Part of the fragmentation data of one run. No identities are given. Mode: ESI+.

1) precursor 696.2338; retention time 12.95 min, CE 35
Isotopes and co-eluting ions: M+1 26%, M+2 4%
217.2287; 17
229.1647; 13
255.1321; 98
268.9729; 12
286.0407; 24
286.9673; 11
306.1342; 11
307.0790; 93
322.8697; 49
333.3264; 44
515.0334; 72
519.7258; 24
534.1947; 35
545.5359; 16
568.3517; 31
580.5341; 17
592.9886; 40
630.3680; 51
678.0740; 100
679.4479; 49

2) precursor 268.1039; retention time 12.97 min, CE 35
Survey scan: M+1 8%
136.1497; 100

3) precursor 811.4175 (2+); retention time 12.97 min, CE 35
308.1735; 8
665.7520; 23
666.5458; 28
679.7133; 63
680.4859; 70
722.6154; 32
728.0510; 9
736.3062; 88
736.9644; 100
787.7464; 20
788.3882; 15
792.9886; 10
793.8120; 10
994.3652; 7
995.4462; 7
1065.4147; 18
1066.4014; 11
1164.4336; 34
1165.4420; 26
1166.4275; 8
1221.4220; 16
1222.4686; 13

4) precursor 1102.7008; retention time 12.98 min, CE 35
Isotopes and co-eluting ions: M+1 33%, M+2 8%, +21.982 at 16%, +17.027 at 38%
339.1761; 6
340.1696; 5
485.3544; 20
486.4636; 17
487.4980; 5
504.1940; 8
505.2830; 4
607.0981; 8
608.3536; 11
633.2758; 5
647.2251; 11
648.2731; 16
665.2737; 60
666.3367; 100
745.4762; 6
860.3630; 4
875.3276; 5
892.2732; 6
893.2427; 5
989.3916; 6
1044.3654; 28
1084.6763; 27

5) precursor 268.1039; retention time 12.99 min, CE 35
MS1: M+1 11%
136.1123; 100

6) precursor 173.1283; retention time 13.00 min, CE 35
58.9567; 3
71.0632; 5
103.1361; 9
115.1283; 15
117.0784; 7
128.0749; 10
129.0352; 21
131.9798; 100
145.1773; 20
150.0323; 20
155.0120; 72
155.9546; 15
163.8259; 6

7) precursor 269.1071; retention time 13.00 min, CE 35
136.1452; 100
137.0900; 6

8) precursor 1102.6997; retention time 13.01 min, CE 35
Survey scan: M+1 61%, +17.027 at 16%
339.3177; 6
340.1176; 6
391.3567; 4
485.3042; 15
486.1910; 11
504.3233; 4
505.1862; 4
515.2627; 3
607.2019; 12
608.2690; 8
638.2097; 4
647.2724; 13
648.2878; 28
665.2061; 68
666.2922; 100
746.3445; 5
834.7334; 3
892.3971; 6
893.3103; 6
1043.6309; 4
1044.4756; 21
1084.4846; 34

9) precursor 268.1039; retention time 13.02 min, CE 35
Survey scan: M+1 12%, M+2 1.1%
136.0925; 100

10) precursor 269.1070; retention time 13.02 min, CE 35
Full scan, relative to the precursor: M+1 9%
136.1560; 100
137.1061; 5

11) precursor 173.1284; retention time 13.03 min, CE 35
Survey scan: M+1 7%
100.1294; 6
116.1103; 7
116.9457; 6
128.9911; 4
130.1480; 31
132.1493; 100
142.8385; 4
145.1123; 32
155.0629; 66

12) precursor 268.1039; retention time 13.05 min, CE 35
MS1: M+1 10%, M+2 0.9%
136.1024; 100

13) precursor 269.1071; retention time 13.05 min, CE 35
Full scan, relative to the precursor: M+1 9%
136.1296; 100
137.1184; 7

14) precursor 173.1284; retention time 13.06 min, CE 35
86.1135; 9
129.0793; 4
132.0950; 100
145.1830; 23
156.2029; 34

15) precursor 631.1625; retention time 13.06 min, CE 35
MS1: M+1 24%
268.1641; 72
364.0317; 100
387.3611; 7
456.9067; 5
493.4816; 5
494.4007; 5
573.4219; 4
599.2293; 8
612.1544; 16

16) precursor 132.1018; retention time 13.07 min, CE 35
86.1732; 100

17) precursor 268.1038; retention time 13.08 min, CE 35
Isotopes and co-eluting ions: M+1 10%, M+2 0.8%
136.1423; 100

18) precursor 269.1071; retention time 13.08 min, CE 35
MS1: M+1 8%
136.1380; 100
137.1040; 6

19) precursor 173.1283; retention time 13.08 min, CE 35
76.9940; 5
99.0849; 7
111.1485; 5
113.1377; 38
114.0666; 9
116.0730; 7
127.1027; 11
129.0079; 12
131.0196; 14
141.1076; 13
150.0742; 19
155.1184; 100
156.1979; 44

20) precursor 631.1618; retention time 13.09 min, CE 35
268.1562; 38
297.0760; 4
363.9830; 100
418.0561; 3
430.9657; 3
463.3087; 4
480.2324; 9
485.3265; 9
493.1828; 12
498.1274; 4
502.9853; 3
569.8328; 5
601.8212; 27
612.3979; 4
613.5801; 8
614.3438; 13

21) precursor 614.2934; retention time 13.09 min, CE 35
175.1327; 21
196.9611; 21
245.0145; 29
268.1843; 38
293.2248; 24
349.3982; 29
356.2261; 100
398.2904; 45
399.4150; 90
400.2510; 25
438.3146; 25
448.1591; 34
450.4217; 21
451.3143; 67
452.3472; 46
465.9203; 41
482.1788; 56
483.8702; 34
508.1669; 22
569.9222; 83
595.8994; 31
596.7752; 36

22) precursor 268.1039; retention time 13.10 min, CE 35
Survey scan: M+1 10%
136.1386; 100

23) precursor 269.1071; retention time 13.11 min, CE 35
136.0992; 100
137.1113; 8

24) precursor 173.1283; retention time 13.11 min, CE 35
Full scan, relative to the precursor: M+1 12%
98.8624; 7
104.0280; 19
113.1310; 27
114.0600; 4
116.9911; 4
130.1458; 16
137.1366; 4
141.1306; 5
145.1670; 35
150.1985; 5
155.1483; 100
156.1883; 18
156.9698; 4
164.0821; 4

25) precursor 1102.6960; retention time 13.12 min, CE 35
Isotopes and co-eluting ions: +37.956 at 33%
339.3144; 6
340.3268; 5
357.1651; 4
485.4011; 14
486.2712; 24
487.2308; 9
504.2387; 5
505.2194; 5
607.3065; 11
608.1438; 14
647.2188; 16
648.3906; 41
665.2158; 86
666.2659; 100
832.9346; 4
892.6162; 7
893.5812; 7
971.4110; 5
989.2797; 5
1044.4927; 37
1083.5178; 4
1084.5796; 46

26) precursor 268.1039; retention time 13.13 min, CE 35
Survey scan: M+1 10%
136.0964; 100

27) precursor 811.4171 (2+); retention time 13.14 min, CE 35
308.1624; 4
666.1073; 21
666.9294; 4
679.8531; 38
680.5005; 42
722.3291; 10
722.9857; 12
727.6922; 6
728.5407; 4
736.6026; 100
737.4389; 17
788.1237; 16
793.1141; 7
794.0484; 5
994.3248; 5
1065.4026; 8
1066.4199; 6
1164.4854; 17
1165.4446; 17
1166.5266; 5
1221.5076; 10
1222.5171; 7

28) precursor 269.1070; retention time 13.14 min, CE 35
136.1464; 100
137.2009; 5

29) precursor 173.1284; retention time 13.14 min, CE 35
99.1189; 6
127.0725; 52
141.1352; 15
143.0452; 3
150.1353; 23
155.2014; 100
157.9999; 5
164.1052; 9

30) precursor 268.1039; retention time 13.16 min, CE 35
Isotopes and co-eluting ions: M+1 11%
136.1034; 100

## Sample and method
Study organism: Spinacia oleracea
MS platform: LTQ-FT (Thermo Fisher Scientific)
Sample: treatment: no film; cultivar: Wasesaradaakari; tissue: leaf; organism: Spinacia oleracea
